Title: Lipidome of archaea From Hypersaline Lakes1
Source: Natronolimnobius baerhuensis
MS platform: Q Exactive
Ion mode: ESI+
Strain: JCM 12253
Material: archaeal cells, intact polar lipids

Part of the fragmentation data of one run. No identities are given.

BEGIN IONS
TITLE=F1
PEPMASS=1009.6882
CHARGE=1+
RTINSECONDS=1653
1009.6915 999
304.9499 156
322.9605 108
286.9394 27
712.3237 11
248.9241 11
266.9354 9
993.6888 9
593.3420 8
245.9970 8
273.7527 7
155.0272 6
75.9044 6
END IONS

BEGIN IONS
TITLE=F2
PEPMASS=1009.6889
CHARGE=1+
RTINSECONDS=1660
1009.6909 999
304.9493 176
322.9607 120
286.9402 21
712.8074 12
897.6870 11
953.6672 11
767.2950 10
97.8820 8
620.7412 8
70.9572 8
266.9339 8
70.9139 8
END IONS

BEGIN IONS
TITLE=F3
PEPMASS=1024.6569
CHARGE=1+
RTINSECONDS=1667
1024.6597 999
320.9223 573
303.9202 224
600.2272 202
618.2389 151
321.9297 138
338.9330 135
622.8252 121
335.9092 93
663.2812 83
711.7473 75
319.9192 65
637.8162 63
131.9010 61
998.8354 57
71.0861 48
END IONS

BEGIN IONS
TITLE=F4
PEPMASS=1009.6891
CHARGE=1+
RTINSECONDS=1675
1009.6913 999
304.9491 155
322.9605 118
286.9405 23
325.6867 12
417.7255 12
302.9242 12
426.0688 11
638.6470 11
556.5147 11
248.9222 11
124.1471 11
241.8768 10
END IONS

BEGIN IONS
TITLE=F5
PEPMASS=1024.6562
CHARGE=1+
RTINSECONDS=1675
1024.6572 999
320.9221 636
303.9192 290
600.2279 198
618.2402 130
321.9308 120
335.9094 113
71.0864 104
338.9330 103
622.8259 94
604.8159 88
333.9284 76
995.7184 75
319.9212 68
325.7608 60
758.3524 58
403.0066 57
196.9723 56
364.2254 54
241.2187 51
289.0417 47
150.1925 47
441.7209 46
END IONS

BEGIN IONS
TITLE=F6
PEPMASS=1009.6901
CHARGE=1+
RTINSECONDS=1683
1009.6917 999
304.9502 162
322.9604 101
648.3159 32
286.9386 26
443.4659 22
638.3235 22
953.6725 20
998.9799 18
712.8216 17
562.3481 16
110.9580 16
388.1891 16
106.1172 15
494.8305 14
92.0898 14
END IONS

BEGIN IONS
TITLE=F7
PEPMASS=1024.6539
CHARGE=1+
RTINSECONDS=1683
1024.6578 999
320.9222 382
303.9191 255
600.2300 219
618.2377 158
321.9299 136
335.9064 99
622.8249 87
338.9317 82
443.0594 79
998.3120 71
333.9274 62
663.2828 60
268.9978 56
325.9503 55
451.1436 52
328.1584 49
129.1701 47
76.0645 41
END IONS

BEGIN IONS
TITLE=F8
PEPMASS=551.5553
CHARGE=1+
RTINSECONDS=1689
551.5561 999
95.0859 236
81.0706 227
149.1322 226
57.0707 199
109.1016 137
83.0863 127
111.1174 125
71.0863 119
110.8670 109
97.1017 103
329.3209 103
121.1017 90
443.8434 88
310.6668 76
107.0858 74
301.2876 74
294.0798 70
69.0710 65
71.0247 59
END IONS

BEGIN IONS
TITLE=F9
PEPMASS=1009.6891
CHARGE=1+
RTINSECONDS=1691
1009.6922 999
304.9504 132
322.9606 105
286.9419 23
648.3223 20
325.7148 18
525.5627 17
153.2001 17
249.1624 17
325.8308 16
716.7039 16
131.9839 16
143.0543 14
70.9456 13
END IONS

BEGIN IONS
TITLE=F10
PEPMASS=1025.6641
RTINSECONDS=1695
1025.6608 999
320.9199 306
303.9193 101
712.9093 92
131.8263 79
85.1016 75
348.9814 70
335.9049 68
152.9233 56
END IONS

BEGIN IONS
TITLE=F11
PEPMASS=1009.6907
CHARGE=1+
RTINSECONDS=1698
1009.6910 999
304.9486 117
322.9595 104
712.2955 23
443.1535 22
744.5598 21
110.8459 18
325.8997 18
70.9503 17
117.8951 17
581.0975 16
316.1113 16
70.9465 15
END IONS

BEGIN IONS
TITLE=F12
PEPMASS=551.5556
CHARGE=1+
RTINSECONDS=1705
551.5564 999
95.0860 198
81.0705 174
97.1016 145
83.0861 139
109.1016 117
105.0699 104
107.0859 85
343.3352 83
111.1169 79
57.0707 79
159.1172 78
399.3995 77
135.1173 75
71.0863 68
396.8045 68
329.3215 67
326.0711 67
147.1161 65
163.1477 65
270.2757 65
85.1016 62
249.2297 62
123.1168 61
515.4016 61
133.1016 58
500.2402 54
79.9599 51
END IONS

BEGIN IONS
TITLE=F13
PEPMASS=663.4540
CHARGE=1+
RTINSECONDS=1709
495.2658 999
607.3912 769
551.3278 749
663.4526 617
439.2037 214
326.0522 46
197.1084 37
271.0002 36
638.9709 34
226.1894 33
110.8814 32
203.9299 32
57.0707 31
150.1129 29
454.9304 29
70.9398 25
END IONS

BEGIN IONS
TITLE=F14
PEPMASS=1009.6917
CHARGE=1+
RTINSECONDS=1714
1009.6931 999
304.9501 150
322.9602 129
608.2693 38
197.0551 28
131.9049 26
286.9409 26
344.4026 25
110.9167 25
70.9727 23
73.9844 20
END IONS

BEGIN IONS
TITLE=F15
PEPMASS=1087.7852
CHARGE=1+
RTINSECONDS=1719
248.9923 999
155.0102 180
267.0033 138
169.0263 115
234.9769 110
1087.7836 92
113.0001 67
230.9817 58
123.1176 48
638.7160 47
712.7744 47
443.7563 43
997.3069 40
149.1330 37
998.1299 36
817.5432 33
325.9742 33
249.7303 33
95.0862 30
196.8758 30
98.9846 29
110.8792 28
131.8806 27
END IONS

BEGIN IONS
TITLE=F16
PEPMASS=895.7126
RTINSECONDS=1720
269.0394 999
895.7083 638
547.3350 286
176.9920 185
638.6593 91
617.4194 87
712.7109 79
738.9391 72
603.2084 70
854.1364 62
639.1060 60
276.1479 59
END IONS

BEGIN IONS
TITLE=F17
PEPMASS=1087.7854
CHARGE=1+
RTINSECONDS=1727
248.9924 999
1087.7886 147
169.0265 133
267.0023 130
234.9767 123
155.0106 122
112.9997 75
109.1013 50
95.0860 46
712.2611 45
637.9666 38
821.7908 37
638.3036 36
163.1488 34
98.9850 34
219.2114 33
123.1166 33
698.4083 29
196.9312 29
399.1202 29
151.9481 28
149.1336 27
197.1464 27
END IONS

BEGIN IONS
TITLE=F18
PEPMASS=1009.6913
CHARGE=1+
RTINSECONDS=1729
1009.6924 999
304.9505 101
322.9601 100
131.9368 37
197.1202 34
127.8765 33
647.1828 33
END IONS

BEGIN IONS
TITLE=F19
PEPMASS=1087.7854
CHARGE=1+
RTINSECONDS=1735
248.9922 999
155.0104 171
169.0261 156
267.0031 152
1087.7786 111
234.9766 96
113.0002 86
248.9661 48
95.0861 45
149.1321 43
230.9812 39
81.0705 36
98.9845 34
109.1015 34
712.7815 29
197.1974 28
821.7729 27
637.5001 24
183.9512 22
78.9974 20
END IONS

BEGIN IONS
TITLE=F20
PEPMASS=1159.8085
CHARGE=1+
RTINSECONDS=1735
169.0261 999
341.0397 902
248.9926 504
323.0290 447
187.0367 355
113.0000 328
305.0193 327
155.0101 326
309.0123 113
291.0032 108
229.0466 91
173.0199 84
211.0365 81
98.9848 73
234.9750 60
639.1879 55
1039.3234 54
551.7466 51
798.6472 50
769.0323 50
326.1641 47
514.0836 43
170.0999 43
110.8875 43
171.8961 41
135.8315 41
END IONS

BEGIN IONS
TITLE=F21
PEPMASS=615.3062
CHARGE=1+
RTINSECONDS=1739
169.0261 999
341.0400 472
248.9920 423
155.0106 401
187.0366 338
305.0184 320
323.0302 312
113.0001 217
211.0362 136
229.0466 135
173.0211 98
309.0139 84
98.9846 65
412.7675 62
132.9460 59
75.9025 49
END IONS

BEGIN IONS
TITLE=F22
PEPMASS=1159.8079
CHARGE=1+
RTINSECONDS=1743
341.0398 999
169.0260 975
248.9923 606
187.0366 474
323.0289 467
155.0105 385
305.0183 364
113.0001 325
309.0131 127
229.0473 109
291.0022 104
211.0368 90
98.9845 84
234.9762 70
173.0207 51
998.2841 32
712.6988 30
151.0159 27
1088.3953 26
443.0529 20
END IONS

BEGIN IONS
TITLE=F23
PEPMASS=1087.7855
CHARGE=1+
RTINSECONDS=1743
248.9922 999
155.0099 168
1087.7858 138
169.0258 136
267.0031 114
234.9769 94
113.0002 68
325.8435 38
123.1169 37
638.0070 36
95.0860 34
81.0706 33
712.6759 31
999.0791 31
638.3872 29
693.3525 28
639.1473 27
110.9425 27
543.0754 26
160.9937 26
122.8648 25
80.9124 25
121.1008 25
182.0916 24
END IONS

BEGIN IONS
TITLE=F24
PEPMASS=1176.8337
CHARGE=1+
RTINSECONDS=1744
341.0395 999
169.0259 784
248.9922 488
323.0283 435
187.0366 312
155.0103 276
305.0186 252
112.9998 164
309.0123 91
229.0465 86
211.0371 85
98.9844 77
291.0014 71
173.0203 44
712.2861 40
234.9752 39
443.4733 37
913.9700 36
325.7790 36
325.3405 34
406.3121 33
638.6133 33
504.5006 33
164.0548 32
120.0603 32
94.9980 27
END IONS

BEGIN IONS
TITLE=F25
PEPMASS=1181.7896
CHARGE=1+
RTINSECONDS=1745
363.0215 999
1181.7833 239
637.2855 237
209.0183 106
270.9741 54
907.5179 47
176.9919 38
635.2674 34
288.9852 28
712.7847 23
637.8370 22
629.7608 20
164.9705 20
END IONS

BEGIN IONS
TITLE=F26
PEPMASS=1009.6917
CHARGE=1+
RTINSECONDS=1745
1009.6921 999
304.9497 188
322.9601 93
633.6296 59
616.5487 59
943.2103 57
201.8487 54
443.0481 54
392.2091 54
207.8529 52
131.9563 51
249.2564 49
79.0366 45
70.9982 45
END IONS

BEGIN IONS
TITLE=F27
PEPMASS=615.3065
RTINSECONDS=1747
169.0260 999
341.0400 542
248.9926 513
155.0105 483
323.0293 409
187.0367 373
113.0001 236
305.0195 224
229.0478 134
211.0366 94
291.0035 94
309.0132 80
234.9780 75
98.9848 74
173.0214 61
196.9373 59
443.8133 56
83.0861 50
109.1014 48
81.0705 47
70.9141 47
93.1072 44
145.1016 41
131.8720 39
END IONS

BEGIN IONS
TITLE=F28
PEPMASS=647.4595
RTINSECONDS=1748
647.4601 999
110.8543 71
110.8833 62
573.5853 60
70.9930 56
END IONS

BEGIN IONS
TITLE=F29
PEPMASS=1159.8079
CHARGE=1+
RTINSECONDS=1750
169.0261 999
341.0396 909
248.9921 550
323.0290 484
187.0365 401
155.0102 366
305.0183 328
113.0000 295
291.0028 131
309.0139 127
229.0477 124
211.0369 108
98.9846 97
234.9763 67
173.0211 54
230.9817 47
712.5675 32
638.2688 31
996.5343 25
325.7979 24
639.0963 24
637.9099 22
END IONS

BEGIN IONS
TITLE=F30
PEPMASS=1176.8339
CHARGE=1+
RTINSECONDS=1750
341.0399 999
169.0259 612
248.9926 392
323.0287 363
187.0364 265
155.0105 249
305.0183 218
113.0001 212
309.0137 103
211.0368 96
291.0030 63
229.0472 62
234.9768 51
173.0212 49
98.9846 48
712.7734 47
197.2234 40
325.9757 39
443.7672 38
443.0535 35
631.0942 33
131.9639 30
110.8793 29
310.0787 28
469.4048 28
569.3198 26
END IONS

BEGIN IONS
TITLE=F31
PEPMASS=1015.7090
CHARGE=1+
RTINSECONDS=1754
1015.7091 999
292.9575 367
997.2962 98
712.7571 96
479.2848 92
131.9807 89
443.2360 87
325.7887 86
197.0565 86
327.3262 83
837.9207 81
499.8063 78
197.1983 78
248.2288 76
249.8031 71
90.9428 70
197.1389 69
END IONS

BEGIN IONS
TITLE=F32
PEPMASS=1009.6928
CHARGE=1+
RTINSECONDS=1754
1009.6922 999
322.9610 157
304.9494 128
997.4990 80
711.5456 77
998.2321 74
639.2047 69
145.9269 61
245.0626 56
70.9847 54
73.0687 46
END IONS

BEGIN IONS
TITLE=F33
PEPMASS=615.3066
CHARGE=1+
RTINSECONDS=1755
169.0260 999
248.9922 563
341.0398 512
155.0104 431
323.0288 411
187.0367 388
305.0188 265
112.9999 262
229.0465 143
234.9759 129
309.0130 99
211.0370 95
131.9380 87
98.9847 79
443.7975 76
197.1107 74
132.0473 74
184.8315 69
402.7393 68
325.2781 66
326.0002 64
553.7920 63
159.8506 57
358.2425 57
228.0923 56
70.9489 54
299.2125 53
238.8472 52
230.9827 49
END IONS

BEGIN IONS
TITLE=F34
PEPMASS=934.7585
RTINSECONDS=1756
184.1080 999
934.7586 295
202.1183 218
637.8882 86
637.9894 72
712.8235 66
839.8472 62
715.3942 53
71.0065 53
469.7830 52
441.9949 51
445.6756 50
110.8625 49
264.0345 49
332.2384 46
END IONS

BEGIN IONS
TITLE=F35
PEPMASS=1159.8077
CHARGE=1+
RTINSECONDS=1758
169.0261 999
341.0395 828
323.0292 499
248.9923 491
155.0104 370
187.0367 344
305.0182 324
112.9999 304
309.0121 145
229.0468 135
291.0028 89
211.0363 87
98.9846 80
234.9770 49
173.0210 39
712.3112 29
249.2895 28
688.8162 27
230.9821 25
267.0012 25
325.8374 25
443.7710 24
110.8640 23
414.2690 22
110.8915 21
END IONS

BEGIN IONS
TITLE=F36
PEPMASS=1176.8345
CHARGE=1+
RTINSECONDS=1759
341.0398 999
169.0261 739
323.0291 455
248.9924 447
305.0185 291
155.0104 255
187.0365 253
113.0003 111
211.0359 97
291.0039 83
309.0117 80
98.9844 69
173.0215 67
638.9420 53
443.2088 48
131.8942 47
1043.8175 47
443.4003 46
197.1693 46
282.7621 44
196.8964 40
229.7427 39
END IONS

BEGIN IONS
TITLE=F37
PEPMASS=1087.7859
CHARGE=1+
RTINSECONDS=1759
248.9923 999
169.0261 140
155.0099 117
267.0020 113
234.9765 105
1087.7747 93
712.2556 77
131.9131 66
149.1321 56
438.6982 55
953.6324 52
912.1933 50
638.2956 48
109.1008 46
443.0351 45
110.8429 44
197.0648 44
197.2054 43
637.8989 42
262.8257 41
125.9727 40
110.8712 39
206.8650 38
101.9667 37
END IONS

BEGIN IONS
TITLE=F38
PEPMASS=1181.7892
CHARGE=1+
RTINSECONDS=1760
363.0216 999
1181.7878 313
637.2884 276
209.0185 128
270.9740 84
176.9921 48
288.9836 46
712.7417 43
638.6122 42
443.4423 41
131.9065 38
110.8631 35
110.9173 35
1035.7280 34
907.5107 34
325.7769 34
970.2429 33
996.5114 33
637.8679 30
111.1519 27
274.6998 27
END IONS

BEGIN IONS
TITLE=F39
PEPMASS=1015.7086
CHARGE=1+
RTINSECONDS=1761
1015.7080 999
292.9559 430
325.9215 74
623.7674 71
325.7627 71
638.6453 69
330.0628 69
131.9750 68
197.1173 68
110.8874 64
287.0408 63
468.2097 62
443.6927 57
93.9038 57
END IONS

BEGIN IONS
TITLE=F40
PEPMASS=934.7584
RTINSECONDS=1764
184.1082 999
934.7595 299
202.1184 166
638.1170 94
712.9239 84
640.0685 81
443.3754 74
131.9923 70
249.2541 70
127.0869 58
798.1639 57
566.3275 55
197.0146 54
325.9656 51
145.0270 48
86.0373 47
69.0408 47
167.0824 46
END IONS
